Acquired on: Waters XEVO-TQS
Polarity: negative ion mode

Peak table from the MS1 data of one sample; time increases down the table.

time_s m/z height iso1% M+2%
18 200.958 2.7e6 - -
21 364.907 2.1e6 - -
24 61.579 3.7e6 - -
26 336.804 3.1e6 - -
26 364.779 2.7e6 - -
37 324.513 1.4e7 - -
37 339.877 4.6e6 - -
40 147.115 7.7e6 - -
42 297.434 1.3e7 - -
42 224.069 1.3e7 - -
42 225.413 9.5e6 - -
42 221.380 9.3e6 - -
42 146.795 8.7e6 - -
42 225.477 8.4e6 - -
42 297.498 7.3e6 - -
45 146.923 8.1e6 - -
45 213.249 7.6e6 - -
45 127.652 4.0e6 - -
47 128.037 3.8e6 - -
50 221.892 9.8e6 - -
50 221.508 9.7e6 - -
50 310.173 9.2e6 - -
50 208.192 7.0e6 - -
53 304.028 1.3e7 - -
53 305.244 1.2e7 - -
53 216.322 1.2e7 - -
53 293.017 1.2e7 - -
53 301.851 1.1e7 - -
53 301.659 1.0e7 - -
53 301.211 9.6e6 - -
53 214.210 8.4e6 - -
53 296.346 8.0e6 - -
53 215.234 8.0e6 - -
53 224.133 7.1e6 - -
53 316.255 7.0e6 - -
53 222.020 6.4e6 - -
53 216.258 6.3e6 - -
53 301.147 5.4e6 - -
53 208.256 4.8e6 - -
55 310.493 1.4e7 - -
